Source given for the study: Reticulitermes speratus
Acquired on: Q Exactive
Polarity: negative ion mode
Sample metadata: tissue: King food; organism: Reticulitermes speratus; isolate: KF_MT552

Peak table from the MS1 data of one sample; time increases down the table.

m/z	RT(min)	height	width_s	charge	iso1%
475.2200	28.97	1.0e4	17	-	-
493.8206	28.97	9.4e3	21	-	-
391.1980	29.00	1.1e4	201	-	-
321.9042	29.00	1.1e4	23	-	-
327.1088	29.03	9.5e3	41	-	-
294.9468	29.03	9.2e3	19	-	-
993.4988	29.06	2.6e4	15	2	89
313.1297	29.06	1.4e4	34	-	-
393.1732	29.06	1.1e4	48	-	-
371.1715	29.06	1.0e4	79	-	-
378.9816	29.06	9.9e3	17	-	-
440.9248	29.06	9.3e3	15	-	-
301.1660	29.09	9.7e3	19	-	-
507.4789	29.12	5.3e4	15	1	42
328.9042	29.18	1.3e4	51	-	-
309.1742	29.18	8.9e3	27	-	-
431.9975	29.22	9.8e3	44	-	-
281.0032	29.28	9.8e3	81	-	-
331.1768	29.28	9.6e3	25	-	-
463.2194	29.28	8.9e3	35	-	-
881.5200	29.31	4.0e4	8	1	33
431.2291	29.31	9.2e3	42	-	-
315.1355	29.34	1.0e4	60	-	-
347.1715	29.34	8.9e3	13	-	-
335.8915	29.38	4.9e4	49	-	-
236.9293	29.38	4.5e4	13	-	-
327.9560	29.38	3.9e4	9	-	-
229.8739	29.38	3.9e4	43	-	-
264.0303	29.38	3.9e4	8	-	-
306.9094	29.38	3.5e4	15	-	-
416.8474	29.38	3.3e4	8	-	-
241.9464	29.38	3.1e4	8	-	-
361.9702	29.38	3.0e4	8	-	-
342.8555	29.38	2.8e4	10	-	-
377.9383	29.38	2.7e4	10	-	-
289.8856	29.38	2.7e4	21	-	-
262.9117	29.38	2.2e4	38	-	-
537.4897	29.41	2.9e4	17	1	54
857.5206	29.44	4.0e4	9	-	-
253.9551	29.50	9.0e3	97	-	-
283.1917	29.56	1.2e4	31	-	-
328.9845	29.56	9.2e3	103	-	-
255.1239	29.60	9.3e3	58	-	-
239.0595	29.60	9.0e3	82	-	-
336.9309	29.63	9.8e3	71	-	-
475.9876	29.65	1.1e4	65	-	-
369.8610	29.65	9.9e3	35	-	-
477.2347	29.65	9.8e3	36	-	-
297.1345	29.65	9.0e3	73	-	-
348.9848	29.71	1.3e4	31	-	-
333.1559	29.71	9.9e3	123	-	-
435.1875	29.77	1.0e4	27	-	-
373.1871	29.77	9.6e3	105	-	-
469.1389	29.83	2.1e4	106	-	-
361.9710	29.83	1.1e4	20	-	-
361.0108	29.83	1.1e4	67	-	-
331.1766	29.83	9.0e3	45	-	-
748.5156	29.87	1.7e4	11	-	-
749.5181	29.87	1.3e4	9	-	-
243.1601	29.87	1.3e4	11	-	-
317.8307	29.87	9.1e3	110	-	-
389.1824	29.92	1.2e4	75	-	-
409.9567	29.96	1.7e4	112	-	-
298.2469	29.96	1.1e4	68	-	-
465.3080	29.96	1.0e4	20	-	-
327.1452	29.96	8.9e3	113	-	-
328.9041	29.99	1.3e4	56	-	-
810.9329	29.99	1.0e4	13	-	-
334.9561	30.02	1.1e4	126	-	-
227.8940	30.02	1.0e4	122	-	-
308.9057	30.02	9.1e3	69	-	-
277.0117	30.02	9.1e3	25	-	-
415.1617	30.02	9.0e3	17	-	-
742.5495	30.05	2.3e4	9	1	60
347.1351	30.08	1.2e4	157	-	-
415.1982	30.08	9.0e3	39	-	-
245.1029	30.11	2.1e4	85	-	-
340.8598	30.11	1.1e4	28	-	-
359.1717	30.11	1.1e4	203	-	-
391.1614	30.11	9.5e3	18	-	-
269.1396	30.11	9.3e3	53	-	-
269.1032	30.11	9.2e3	27	-	-
437.9903	30.14	9.2e3	30	-	-
259.1552	30.17	1.1e4	17	-	-
290.9339	30.20	8.8e3	24	-	-
774.5310	30.25	2.6e4	8	-	-
433.2087	30.25	1.2e4	39	-	-
283.9294	30.25	1.1e4	48	-	-
225.0073	30.25	9.8e3	136	-	-
435.1879	30.25	9.2e3	35	-	-
289.0933	30.25	9.1e3	10	-	-
255.9346	30.25	8.9e3	71	-	-
243.9560	30.28	1.0e4	78	-	-
387.8345	30.28	9.3e3	23	-	-
333.1195	30.31	1.1e4	49	-	-
449.2037	30.31	9.7e3	17	-	-
500.7850	30.33	4.0e4	12	-	-
733.5524	30.33	1.9e4	14	-	-
369.3376	30.33	1.9e4	12	-	-
391.8720	30.33	1.0e4	17	-	-
511.7929	30.36	5.2e4	9	1	23
424.8191	30.36	1.2e4	13	-	-
465.7874	30.36	1.2e4	28	-	-
509.7977	30.36	1.1e4	13	-	-
310.9938	30.36	1.0e4	60	-	-
341.1964	30.36	9.9e3	17	-	-
525.8085	30.36	9.9e3	22	-	-
359.1352	30.39	9.7e3	66	-	-
577.4852	30.42	1.2e4	16	-	-
231.8710	30.42	9.7e3	31	-	-
439.4163	30.45	1.1e4	12	-	-
387.1666	30.45	1.1e4	106	-	-
497.1649	30.45	1.0e4	53	-	-
369.8609	30.49	1.1e4	78	-	-
283.1188	30.60	1.1e4	12	-	-
433.2086	30.60	1.0e4	10	-	-
417.1774	30.66	1.1e4	45	-	-
447.2245	30.69	9.8e3	126	-	-
465.7867	30.72	3.4e4	13	-	-
507.7990	30.72	3.3e4	11	-	-
509.7980	30.72	2.4e4	18	-	-
821.5202	30.72	1.8e4	8	-	-
337.8625	30.72	1.3e4	11	-	-
245.0665	30.72	9.8e3	57	-	-
269.1032	30.72	9.4e3	11	-	-
657.5001	30.75	2.3e4	11	-	-
347.1350	30.75	1.1e4	44	-	-
379.1567	30.75	1.1e4	33	-	-
317.8305	30.75	8.9e3	64	-	-
833.5202	30.78	3.2e4	9	1	54
762.5302	30.78	2.3e4	7	-	-
378.9815	30.78	1.4e4	29	-	-
353.8840	30.78	1.2e4	94	-	-
686.4777	30.81	3.0e4	10	-	-
629.5043	30.84	2.4e4	14	1	32
481.4271	30.87	2.2e4	8	-	-
387.2030	30.87	9.5e3	132	-	-
473.2036	30.89	1.1e4	25	-	-
687.4810	30.89	1.0e4	8	-	-
435.1881	30.89	9.8e3	27	-	-
774.5306	30.92	3.4e4	9	-	-
496.1583	30.92	2.5e4	175	-	-
433.2086	30.92	1.0e4	16	-	-
357.1560	30.92	1.0e4	140	-	-
285.1345	30.95	8.8e3	73	-	-
539.7882	30.98	4.1e4	8	-	-
465.7868	30.98	1.6e4	9	-	-
342.8249	30.98	1.1e4	20	-	-
341.1966	30.98	9.9e3	83	-	-
315.1089	31.01	1.3e4	201	-	-
951.5250	31.01	1.1e4	8	-	-
237.9073	31.01	9.6e3	50	-	-
371.1715	31.05	9.2e3	80	-	-
758.5445	31.08	1.9e4	8	-	-
348.9846	31.08	1.1e4	53	-	-
347.1714	31.08	9.5e3	25	-	-
401.1821	31.11	1.1e4	125	-	-
259.0824	31.11	9.2e3	185	-	-
745.5521	31.17	5.3e4	17	1	36
317.9266	31.17	9.6e3	64	-	-
315.8931	31.17	9.4e3	61	-	-
451.2925	31.27	1.1e4	53	-	-
391.0321	31.30	1.6e4	43	-	-
629.5045	31.30	1.1e4	20	-	-
337.8627	31.33	5.5e4	12	-	-
303.9134	31.33	5.3e4	24	-	-
416.8473	31.33	4.2e4	10	-	-
518.2373	31.33	4.0e4	11	-	-
419.9856	31.33	3.7e4	239	1	23
342.8551	31.33	3.5e4	18	-	-
327.9559	31.33	3.5e4	14	-	-
225.9598	31.33	3.3e4	18	-	-
248.9218	31.33	3.3e4	421	-	-
480.1713	31.33	3.0e4	15	-	-
253.9188	31.33	2.9e4	11	-	-
319.8891	31.33	2.8e4	11	-	-
260.9163	31.33	2.7e4	22	-	-
257.9194	31.33	2.6e4	12	-	-
371.0055	31.33	2.5e4	12	-	-
299.1500	31.33	2.5e4	15	-	-
317.9658	31.33	2.4e4	124	-	-
758.5448	31.33	2.4e4	8	-	-
376.8922	31.33	2.2e4	18	-	-
317.1244	31.33	2.2e4	18	-	-
241.9462	31.33	2.2e4	11	-	-
233.9466	31.33	2.1e4	343	-	-
325.8622	31.33	1.9e4	20	-	-
265.8511	31.33	1.9e4	31	-	-
289.1298	31.33	1.7e4	11	-	-
237.8878	31.33	1.7e4	11	-	-
420.8414	31.36	5.7e4	11	-	-
266.9685	31.36	5.2e4	29	-	-
788.5457	31.36	4.8e4	16	-	-
808.5153	31.36	4.8e4	15	1	64
379.8641	31.36	3.6e4	18	-	-
342.0077	31.36	3.5e4	12	-	-
346.8646	31.36	3.5e4	10	-	-
359.9741	31.36	3.2e4	24	-	-
313.0545	31.36	3.0e4	169	-	-
369.8442	31.36	2.2e4	15	-	-
246.8639	31.36	1.8e4	12	-	-
371.1353	31.36	1.6e4	20	-	-
361.0111	31.36	1.5e4	16	-	-
251.9824	31.36	1.5e4	22	-	-
508.2089	31.36	1.3e4	29	-	-
321.9044	31.36	1.3e4	24	-	-
308.9056	31.36	1.2e4	48	-	-
307.9379	31.36	1.0e4	31	-	-
463.2192	31.36	9.8e3	70	-	-
267.8481	31.36	9.7e3	261	-	-
315.8335	31.40	1.5e4	146	-	-
475.9872	31.40	1.2e4	64	-	-
403.1615	31.40	1.0e4	118	-	-
237.0765	31.40	1.0e4	50	-	-
461.2399	31.40	9.2e3	46	-	-
383.3538	31.44	2.1e4	9	-	-
251.1481	31.44	1.5e4	50	-	-
361.9712	31.44	1.2e4	21	-	-
373.1508	31.44	1.1e4	273	-	-
307.8560	31.47	2.4e4	18	-	-
789.5497	31.47	2.0e4	16	-	-
279.8567	31.47	1.5e4	143	-	-
293.1772	31.47	1.1e4	108	-	-
315.1355	31.47	1.0e4	102	-	-
328.9845	31.47	1.0e4	49	-	-
319.9060	31.47	9.1e3	24	-	-
477.2350	31.54	1.0e4	22	-	-
315.8932	31.54	9.7e3	28	-	-
686.4788	31.60	4.3e4	9	1	35
850.5632	31.60	1.9e4	17	1	38
311.2230	31.64	1.1e4	173	-	-
750.5317	31.66	2.0e4	11	-	-
784.5159	31.66	1.5e4	17	-	-
419.1930	31.66	1.3e4	335	-	-
425.3647	31.66	1.2e4	9	-	-
271.0825	31.66	1.2e4	106	-	-
379.1566	31.66	1.2e4	38	-	-
712.4937	31.69	3.9e4	9	1	40
269.1032	31.69	9.1e3	28	-	-
333.1196	31.72	9.6e3	40	-	-
317.8305	31.72	9.6e3	82	-	-
294.9539	31.72	9.4e3	25	-	-
361.0104	31.75	9.1e3	15	-	-
674.4779	31.79	3.4e4	9	1	54
843.5523	31.79	3.4e4	9	-	-
894.5488	31.79	2.6e4	7	-	-
816.5337	31.79	2.4e4	7	-	-
659.5152	31.79	1.6e4	20	-	-
433.2085	31.79	1.3e4	32	-	-
308.9357	31.79	1.2e4	101	-	-
371.1715	31.81	1.0e4	38	-	-
391.1980	31.81	1.0e4	186	-	-
327.8774	31.81	1.0e4	34	-	-
303.1087	31.81	1.0e4	241	-	-
459.2246	31.81	8.9e3	86	-	-
445.2087	31.85	9.4e3	53	-	-
299.2593	31.85	9.2e3	43	-	-
401.1821	31.88	1.0e4	32	-	-
259.1552	31.91	9.5e3	51	-	-
258.9832	31.94	1.6e4	77	-	-
424.8188	31.94	1.2e4	32	-	-
309.1740	31.94	1.2e4	13	-	-
361.8902	31.94	1.0e4	53	-	-
359.1717	31.94	9.6e3	32	-	-
701.4982	31.97	1.0e4	9	-	-
347.1351	32.00	8.9e3	59	-	-
550.5296	32.04	1.5e4	13	-	-
493.2300	32.04	8.9e3	36	-	-
885.5523	32.07	5.0e4	9	1	38
750.5311	32.07	3.4e4	10	-	-
549.5261	32.07	2.5e4	17	-	-
700.4941	32.07	2.4e4	15	-	-
742.5497	32.07	2.1e4	8	-	-
328.9041	32.07	9.5e3	45	-	-
343.8938	32.10	1.1e4	55	-	-
425.9909	32.10	9.1e3	25	-	-
686.4786	32.13	3.1e4	10	-	-
762.5104	32.13	2.1e4	12	1	53
411.0077	32.13	1.0e4	34	-	-
579.5368	32.16	2.0e4	11	-	-
240.9024	32.16	1.0e4	30	-	-
477.2348	32.16	8.9e3	19	-	-
463.2192	32.20	1.0e4	39	-	-
579.5007	32.23	2.0e4	14	-	-
814.5624	32.29	1.1e4	15	-	-
844.5341	32.36	1.6e4	13	-	-
793.5364	32.39	2.0e4	15	-	-
393.1730	32.39	1.0e4	139	-	-
435.1878	32.39	9.0e3	76	-	-
315.1813	32.42	1.2e4	96	-	-
387.1663	32.42	8.8e3	9	-	-
281.0031	32.45	1.2e4	108	-	-
493.3397	32.45	1.0e4	31	-	-
425.9902	32.45	9.0e3	19	-	-
554.4797	32.48	2.5e4	9	1	58
417.1772	32.48	9.9e3	23	-	-
334.9563	32.51	9.2e3	31	-	-
387.8756	32.55	1.0e4	72	-	-
659.5150	32.58	2.1e4	10	-	-
591.4642	32.58	1.9e4	12	1	61
317.8804	32.58	9.5e3	67	-	-
401.1821	32.58	9.1e3	77	-	-
756.4819	32.61	1.6e4	10	-	-
360.8816	32.61	1.2e4	140	-	-
268.0074	32.65	1.2e4	23	-	-
391.1616	32.65	9.5e3	42	-	-
711.5071	32.65	9.1e3	8	-	-
371.1716	32.68	9.9e3	43	-	-
229.0714	32.68	9.4e3	134	-	-
489.2844	32.71	2.6e4	44	1	35
852.5783	32.71	2.2e4	10	-	-
508.2083	32.71	1.8e4	46	-	-
237.9075	32.71	9.3e3	40	-	-
579.5011	32.74	2.7e4	10	1	50
341.2335	32.74	9.0e3	92	-	-
393.1731	32.74	9.0e3	25	-	-
518.2376	32.81	3.1e4	37	1	36
764.5464	32.81	1.7e4	15	-	-
726.5100	32.87	1.7e4	10	-	-
826.5624	32.91	1.4e4	11	-	-
751.4895	32.94	1.4e4	12	-	-
885.5514	32.97	2.7e4	10	1	47
756.4806	32.97	2.2e4	12	-	-
744.5653	32.97	1.6e4	9	1	45
761.5833	32.97	1.6e4	9	-	-
271.9215	33.00	1.1e4	56	-	-
333.1557	33.06	9.8e3	17	-	-
870.5488	33.09	3.6e4	14	1	46
792.5337	33.09	2.9e4	14	1	54
854.5247	33.09	9.6e3	13	1	69
819.5518	33.12	4.1e4	15	1	56
786.5307	33.16	3.9e4	11	1	46
387.8755	33.16	9.3e3	33	-	-
740.5256	33.19	2.9e4	10	1	47
807.5518	33.19	1.8e4	8	-	-
738.5096	33.19	1.6e4	8	-	-
858.5496	33.19	1.5e4	8	-	-
359.1715	33.19	1.4e4	62	-	-
349.9447	33.19	1.2e4	64	-	-
434.1656	33.19	1.1e4	76	-	-
477.2348	33.19	9.9e3	31	-	-
403.1614	33.19	9.9e3	19	-	-
333.1194	33.19	9.7e3	36	-	-
405.2135	33.19	9.5e3	10	-	-
311.8520	33.19	9.2e3	33	-	-
313.1295	33.22	1.1e4	157	-	-
770.5355	33.25	3.7e4	10	-	-
568.4957	33.25	1.1e4	10	-	-
425.9906	33.25	1.0e4	47	-	-
397.3691	33.28	2.0e4	11	-	-
315.8932	33.32	9.5e3	73	-	-
810.5308	33.35	3.5e4	12	1	60
416.8471	33.35	1.1e4	72	-	-
236.9294	33.42	2.1e4	79	-	-
820.5493	33.42	2.1e4	12	-	-
880.5393	33.42	2.0e4	12	1	82
912.5395	33.42	1.8e4	12	-	-
942.5574	33.45	1.5e4	10	-	-
539.7879	33.48	2.5e4	15	-	-
657.5356	33.48	2.2e4	13	1	47
465.7869	33.48	1.4e4	19	-	-
277.8768	33.51	1.0e4	133	-	-
257.9541	33.54	1.3e4	42	-	-
229.1441	33.57	1.2e4	39	-	-
431.9973	33.61	9.9e3	100	-	-
786.5735	33.64	2.2e4	8	1	51
285.0981	33.64	1.1e4	195	-	-
324.8821	33.64	9.3e3	20	-	-
223.0280	33.64	9.1e3	37	-	-
295.9054	33.67	1.1e4	58	-	-
598.5067	33.71	3.6e4	10	1	55
782.4981	33.71	1.6e4	14	-	-
480.1713	33.71	1.3e4	52	-	-
669.5357	33.71	1.1e4	10	-	-
379.1566	33.71	1.0e4	24	-	-
773.5834	33.74	5.0e4	12	1	35
361.9709	33.74	1.1e4	43	-	-
407.1904	33.74	1.0e4	127	-	-
496.1581	33.77	2.1e4	63	-	-
409.9566	33.77	2.0e4	47	-	-
768.5571	33.77	1.7e4	8	-	-
298.1565	33.77	1.4e4	109	-	-
221.8420	33.77	1.3e4	65	-	-
387.8760	33.77	1.2e4	10	-	-
451.2922	33.77	1.1e4	33	-	-
459.3316	33.77	9.8e3	30	-	-
469.1389	33.81	2.0e4	63	-	-
420.8416	33.81	1.7e4	22	-	-
285.1345	33.81	9.8e3	121	-	-
333.1558	33.84	1.1e4	67	-	-
343.8937	33.84	1.0e4	31	-	-
818.5846	33.87	1.5e4	18	-	-
341.2337	33.87	1.1e4	14	-	-
259.1551	33.90	1.0e4	58	-	-
360.8816	33.90	9.0e3	59	-	-
754.5403	33.94	2.3e4	8	-	-
269.1396	33.94	8.9e3	68	-	-
888.4568	33.97	1.3e4	14	-	-
387.2030	33.97	1.2e4	15	-	-
357.1559	33.97	1.1e4	175	-	-
